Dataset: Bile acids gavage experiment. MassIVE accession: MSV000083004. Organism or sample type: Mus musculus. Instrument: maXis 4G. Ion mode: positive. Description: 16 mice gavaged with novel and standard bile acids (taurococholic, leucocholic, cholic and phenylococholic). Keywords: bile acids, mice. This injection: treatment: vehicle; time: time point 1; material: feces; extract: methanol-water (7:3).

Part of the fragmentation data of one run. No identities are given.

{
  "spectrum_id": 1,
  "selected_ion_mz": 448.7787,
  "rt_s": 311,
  "mz": [159.119,161.134,337.251,355.262,356.266,373.273,411.220,429.231,430.245,447.240],
  "intensity": [188,75,115,582,213,189,108,274,78,999]
}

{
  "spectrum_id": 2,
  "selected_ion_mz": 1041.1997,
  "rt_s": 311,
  "mz": [355.261,373.275,391.277,618.228,632.408,632.915,633.416,836.561,837.065,837.557],
  "intensity": [307,224,354,258,999,902,444,735,892,615]
}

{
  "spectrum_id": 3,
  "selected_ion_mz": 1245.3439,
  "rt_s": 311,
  "mz": [391.283,426.318,431.274,432.279,817.584,836.553,837.061,837.554,839.563,840.564],
  "intensity": [106,341,538,100,150,309,280,189,999,427]
}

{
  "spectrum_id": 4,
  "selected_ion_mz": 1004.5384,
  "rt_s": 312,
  "mz": [431.275,462.265,463.272,464.267,478.266,480.277,496.271,498.284,499.287,596.253],
  "intensity": [185,463,148,128,243,646,207,999,284,120]
}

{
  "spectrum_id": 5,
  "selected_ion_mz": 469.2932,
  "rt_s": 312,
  "mz": [355.263,356.267,373.270,429.229,431.275,446.277,447.241,448.242,465.249,466.316],
  "intensity": [447,117,172,157,999,122,716,150,282,200]
}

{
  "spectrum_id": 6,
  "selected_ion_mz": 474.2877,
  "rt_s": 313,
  "mz": [149.098,161.133,305.223,355.258,356.265,373.267,431.275,432.280,433.284,447.234],
  "intensity": [32,33,36,102,68,38,999,401,126,39]
}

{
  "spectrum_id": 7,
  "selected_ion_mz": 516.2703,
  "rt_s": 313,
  "mz": [162.114,163.118,169.059,194.157,313.156,355.167,457.199,458.205,495.293,513.327],
  "intensity": [999,67,25,26,127,46,57,32,25,26]
}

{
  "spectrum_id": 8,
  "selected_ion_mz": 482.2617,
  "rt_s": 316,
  "mz": [86.101,120.086,132.085,158.098,160.078,169.134,176.108,177.113,188.146,289.190],
  "intensity": [113,89,125,287,160,76,999,101,366,198]
}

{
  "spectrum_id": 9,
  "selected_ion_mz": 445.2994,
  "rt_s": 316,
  "mz": [91.060,119.090,153.099,163.089,170.090,171.114,216.103,427.244,429.228,445.300],
  "intensity": [51,47,122,51,42,53,47,95,44,999]
}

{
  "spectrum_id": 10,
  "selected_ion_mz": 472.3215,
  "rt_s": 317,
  "mz": [147.117,149.098,161.137,213.161,355.260,429.223,431.276,447.238,448.244,466.255],
  "intensity": [143,186,185,154,180,300,999,164,165,157]
}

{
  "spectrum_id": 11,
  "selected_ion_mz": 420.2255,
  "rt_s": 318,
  "mz": [114.091,124.044,130.069,143.089,166.088,180.108,235.127,277.131,295.143,296.144],
  "intensity": [85,67,219,64,262,74,78,83,999,123]
}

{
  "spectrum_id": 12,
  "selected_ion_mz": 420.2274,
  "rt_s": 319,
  "mz": [124.083,130.068,153.032,166.088,180.102,261.175,277.129,280.121,295.144,296.145],
  "intensity": [77,383,73,159,107,82,71,125,999,194]
}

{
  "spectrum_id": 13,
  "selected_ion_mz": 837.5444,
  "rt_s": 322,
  "mz": [355.261,356.265,373.271,374.276,426.319,429.260,430.262,431.275,432.278,449.288],
  "intensity": [170,62,189,75,70,645,162,999,228,49]
}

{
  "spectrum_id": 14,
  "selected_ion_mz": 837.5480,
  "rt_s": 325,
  "mz": [355.263,373.272,426.319,429.261,430.271,431.210,431.276,432.279,462.274,536.235],
  "intensity": [127,107,62,324,134,52,999,314,54,62]
}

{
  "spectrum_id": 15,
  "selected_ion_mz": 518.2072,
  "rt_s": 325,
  "mz": [162.057,164.072,184.075,192.052,334.113,393.125,394.128,447.237,515.330,516.335],
  "intensity": [125,126,184,125,119,999,305,192,265,177]
}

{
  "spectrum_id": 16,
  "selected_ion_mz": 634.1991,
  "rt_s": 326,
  "mz": [148.007,395.251,484.249,502.258,520.271,534.209,535.217,536.235,537.238,554.239],
  "intensity": [108,190,204,194,260,136,109,999,336,191]
}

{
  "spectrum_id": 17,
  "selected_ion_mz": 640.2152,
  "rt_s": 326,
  "mz": [169.086,207.148,395.259,542.250,543.248,543.314,544.238,545.278,558.242,610.305],
  "intensity": [74,60,95,999,366,67,99,62,77,63]
}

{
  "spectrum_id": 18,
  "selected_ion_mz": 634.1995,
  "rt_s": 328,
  "mz": [148.008,395.253,502.264,503.261,520.266,521.279,534.222,536.238,537.240,538.233],
  "intensity": [250,203,267,196,277,204,240,999,369,211]
}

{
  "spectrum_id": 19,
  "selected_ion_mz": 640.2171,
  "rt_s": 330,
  "mz": [147.115,180.099,345.139,346.159,448.106,520.270,539.240,542.250,543.254,544.247],
  "intensity": [122,123,190,108,89,108,90,999,313,93]
}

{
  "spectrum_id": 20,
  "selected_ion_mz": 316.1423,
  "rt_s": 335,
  "mz": [96.087,124.079,180.102,181.104,204.033,222.043,240.051,242.073,258.063,300.065],
  "intensity": [39,40,999,142,116,82,223,67,164,55]
}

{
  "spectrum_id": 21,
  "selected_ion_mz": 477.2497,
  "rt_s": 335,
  "mz": [147.119,177.059,279.207,413.233,431.242,432.251,449.254,450.262,451.257,467.268],
  "intensity": [82,98,84,122,405,135,999,328,76,107]
}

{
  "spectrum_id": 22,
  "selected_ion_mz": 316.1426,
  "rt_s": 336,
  "mz": [121.096,124.079,138.093,180.103,181.107,214.076,224.059,240.054,242.069,258.064],
  "intensity": [43,62,65,999,151,60,70,232,237,195]
}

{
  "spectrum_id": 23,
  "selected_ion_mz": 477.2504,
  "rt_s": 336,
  "mz": [180.104,181.106,242.071,329.118,347.121,365.135,367.150,368.156,449.252,450.260],
  "intensity": [999,112,106,99,151,109,165,90,143,124]
}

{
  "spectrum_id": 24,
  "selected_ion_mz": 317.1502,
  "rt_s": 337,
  "mz": [95.090,138.095,180.103,181.105,206.048,222.044,224.062,240.053,242.069,258.063],
  "intensity": [49,74,999,125,70,43,70,219,244,126]
}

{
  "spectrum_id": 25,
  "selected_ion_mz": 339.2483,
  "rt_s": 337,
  "mz": [121.092,138.095,180.103,181.106,204.034,206.049,224.059,240.053,242.069,258.063],
  "intensity": [72,100,999,117,107,137,186,231,437,188]
}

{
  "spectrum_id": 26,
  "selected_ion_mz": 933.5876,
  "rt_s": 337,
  "mz": [180.101,303.171,313.151,315.168,325.151,615.316,616.307,617.329,618.330,619.344],
  "intensity": [31,67,162,64,92,77,31,999,310,86]
}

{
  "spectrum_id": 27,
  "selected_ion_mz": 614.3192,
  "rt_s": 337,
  "mz": [180.104,202.085,303.172,313.152,314.156,315.167,325.151,326.153,327.166,462.266],
  "intensity": [355,168,256,999,94,360,706,67,150,127]
}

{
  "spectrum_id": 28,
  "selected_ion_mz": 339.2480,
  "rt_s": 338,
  "mz": [121.091,138.094,180.103,181.106,204.034,206.050,224.059,240.056,242.069,258.065],
  "intensity": [78,114,999,108,75,168,198,175,454,156]
}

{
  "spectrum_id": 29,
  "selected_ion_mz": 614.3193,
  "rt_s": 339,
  "mz": [180.103,202.084,303.169,305.183,313.151,314.154,315.167,325.151,326.154,327.166],
  "intensity": [594,165,386,88,999,150,206,708,95,107]
}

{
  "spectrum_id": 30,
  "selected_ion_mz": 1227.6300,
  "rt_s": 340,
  "mz": [303.171,595.344,615.312,631.276,632.277,633.295,936.355,938.376,1225.620,1227.630],
  "intensity": [222,279,182,470,165,447,196,171,784,999]
}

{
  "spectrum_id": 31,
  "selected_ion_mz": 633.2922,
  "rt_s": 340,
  "mz": [180.104,303.172,347.126,349.144,365.140,366.142,367.151,508.211,536.239,631.280],
  "intensity": [999,316,570,348,994,302,443,412,441,369]
}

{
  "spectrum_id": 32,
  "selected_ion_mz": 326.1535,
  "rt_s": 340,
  "mz": [126.093,133.098,144.106,180.073,180.103,181.104,223.062,242.068,243.072,282.027],
  "intensity": [70,68,130,70,999,257,68,315,66,71]
}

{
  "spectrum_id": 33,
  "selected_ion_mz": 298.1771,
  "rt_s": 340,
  "mz": [108.083,124.081,125.085,126.096,131.076,164.075,166.088,168.105,180.103,181.110],
  "intensity": [123,114,94,277,99,110,848,131,999,155]
}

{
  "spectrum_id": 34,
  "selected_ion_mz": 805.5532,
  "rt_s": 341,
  "mz": [357.278,358.276,413.264,414.268,415.279,416.281],
  "intensity": [42,22,999,249,293,52]
}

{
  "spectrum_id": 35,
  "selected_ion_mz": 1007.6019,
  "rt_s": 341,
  "mz": [313.156,325.153,520.268,538.280,615.313,616.318,617.328,618.250,618.336,619.356],
  "intensity": [94,99,135,86,362,183,999,75,429,148]
}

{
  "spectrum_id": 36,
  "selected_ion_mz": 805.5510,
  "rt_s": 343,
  "mz": [180.104,303.180,375.291,391.107,413.265,414.270,415.279,416.282,431.276,485.247],
  "intensity": [79,68,89,78,999,368,308,66,109,65]
}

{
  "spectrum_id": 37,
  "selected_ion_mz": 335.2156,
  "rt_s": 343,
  "mz": [121.096,124.078,138.094,180.102,181.109,204.032,224.061,240.058,242.072,258.067],
  "intensity": [83,128,83,999,67,101,187,248,356,131]
}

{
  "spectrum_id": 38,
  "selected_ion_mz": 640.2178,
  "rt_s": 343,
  "mz": [180.104,224.066,325.163,337.161,353.140,412.453,542.252,543.255,544.235,545.252],
  "intensity": [156,69,69,85,72,68,999,362,91,72]
}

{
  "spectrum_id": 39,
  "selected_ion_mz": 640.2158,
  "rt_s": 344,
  "mz": [120.081,148.007,180.104,506.224,540.228,542.249,543.258,544.246,558.255,560.259],
  "intensity": [65,87,146,72,65,999,190,182,90,90]
}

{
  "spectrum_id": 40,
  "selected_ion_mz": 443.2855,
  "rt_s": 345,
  "mz": [133.107,135.116,153.099,169.108,172.017,175.108,181.098,235.104,355.197,443.286],
  "intensity": [35,37,52,51,40,36,68,227,36,999]
}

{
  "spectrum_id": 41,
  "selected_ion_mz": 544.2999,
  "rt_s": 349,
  "mz": [107.089,147.119,159.118,162.114,163.119,273.148,341.186,383.194,413.172,485.223],
  "intensity": [63,102,61,999,69,74,82,81,87,92]
}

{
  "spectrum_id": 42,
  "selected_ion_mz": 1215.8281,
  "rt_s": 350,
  "mz": [357.283,413.266,415.269,431.273,821.523,822.531,823.542,824.542,825.542,1215.831],
  "intensity": [50,48,58,50,162,99,999,474,182,89]
}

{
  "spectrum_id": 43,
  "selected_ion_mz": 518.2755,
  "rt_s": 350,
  "mz": [395.226,413.233,414.239,431.249,432.251,449.259,450.257,451.268,467.266,468.272],
  "intensity": [190,619,139,962,244,999,216,91,493,195]
}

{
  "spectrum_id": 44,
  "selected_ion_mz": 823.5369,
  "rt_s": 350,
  "mz": [162.116,415.282,416.284,429.233,429.264,431.277,432.270,447.235,821.518,823.540],
  "intensity": [261,214,149,162,193,799,155,147,107,999]
}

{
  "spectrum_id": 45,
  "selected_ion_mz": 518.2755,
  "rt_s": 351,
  "mz": [413.229,429.224,430.237,431.245,447.240,448.249,449.256,465.254,466.258,467.260],
  "intensity": [329,327,170,478,807,413,621,999,408,388]
}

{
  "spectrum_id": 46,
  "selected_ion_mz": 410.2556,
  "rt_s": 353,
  "mz": [145.103,215.182,309.257,310.261,337.253,338.257,355.262,356.265,373.272,374.276],
  "intensity": [180,144,954,301,285,107,999,370,434,166]
}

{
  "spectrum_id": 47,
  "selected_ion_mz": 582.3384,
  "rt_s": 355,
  "mz": [128.051,145.101,146.063,147.067,174.057,175.058,192.066,193.071,337.254,355.262],
  "intensity": [29,30,999,100,429,65,442,47,43,61]
}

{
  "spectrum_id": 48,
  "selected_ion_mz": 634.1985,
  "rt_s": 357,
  "mz": [148.007,187.147,190.956,395.253,484.266,502.262,520.265,536.236,537.232,538.226],
  "intensity": [110,107,109,107,149,161,451,999,213,140]
}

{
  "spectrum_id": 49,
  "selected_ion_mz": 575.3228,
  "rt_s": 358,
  "mz": [116.075,124.115,158.098,172.115,206.101,229.157,271.179,272.182,299.174,319.184],
  "intensity": [75,85,109,159,86,145,999,154,412,212]
}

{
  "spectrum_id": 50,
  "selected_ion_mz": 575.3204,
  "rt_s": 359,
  "mz": [95.088,172.116,271.180,272.184,299.175,300.177,319.180,320.185,347.191,412.264],
  "intensity": [56,125,999,83,285,61,185,73,63,61]
}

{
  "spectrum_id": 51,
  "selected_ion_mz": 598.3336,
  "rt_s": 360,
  "mz": [162.056,180.104,190.051,208.061,209.064,319.239,337.255,355.263,462.268,463.269],
  "intensity": [870,472,594,999,224,185,241,603,274,155]
}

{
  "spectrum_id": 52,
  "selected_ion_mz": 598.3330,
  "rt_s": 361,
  "mz": [126.025,146.063,162.058,180.103,190.051,208.063,213.165,337.251,355.261,462.267],
  "intensity": [222,741,999,522,649,943,188,317,528,538]
}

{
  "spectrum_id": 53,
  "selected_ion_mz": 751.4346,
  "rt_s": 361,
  "mz": [145.104,415.211,437.193,438.195,439.200,500.218,521.186,657.185,659.286,749.396],
  "intensity": [58,53,999,352,89,61,55,78,71,69]
}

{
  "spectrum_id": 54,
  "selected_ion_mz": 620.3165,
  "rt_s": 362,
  "mz": [148.006,230.042,231.045,413.264,484.246,502.260,520.267,521.271,540.008,620.317],
  "intensity": [202,999,130,220,176,144,224,78,163,424]
}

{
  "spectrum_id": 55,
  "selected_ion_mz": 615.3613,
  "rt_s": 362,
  "mz": [162.056,190.051,208.060,337.253,355.260,356.266,395.253,462.263,484.243,502.256],
  "intensity": [375,427,999,137,441,127,126,424,116,154]
}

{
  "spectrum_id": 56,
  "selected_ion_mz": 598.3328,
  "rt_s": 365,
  "mz": [126.025,162.057,180.103,181.106,208.062,227.142,337.252,355.260,462.263,463.270],
  "intensity": [335,759,999,302,932,256,704,332,656,276]
}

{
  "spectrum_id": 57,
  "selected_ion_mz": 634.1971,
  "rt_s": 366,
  "mz": [123.116,130.054,144.106,145.105,231.132,261.136,411.257,484.246,503.254,536.238],
  "intensity": [231,396,496,323,229,286,288,258,245,999]
}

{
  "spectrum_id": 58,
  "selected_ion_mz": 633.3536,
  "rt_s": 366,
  "mz": [119.088,130.053,144.105,227.158,261.134,374.222,402.210,520.269,536.234,633.355],
  "intensity": [85,232,176,162,79,189,100,131,239,999]
}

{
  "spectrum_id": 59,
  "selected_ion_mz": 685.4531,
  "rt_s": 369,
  "mz": [135.008,291.193,299.136,357.280,415.287,622.029,683.335,683.390,683.466,685.456],
  "intensity": [52,55,51,77,48,145,52,56,200,999]
}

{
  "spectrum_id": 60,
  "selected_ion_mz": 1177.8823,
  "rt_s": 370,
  "mz": [357.278,358.281,375.288,376.291,393.299,767.582,768.584,785.592,786.595,787.598],
  "intensity": [972,286,554,145,89,162,85,999,803,236]
}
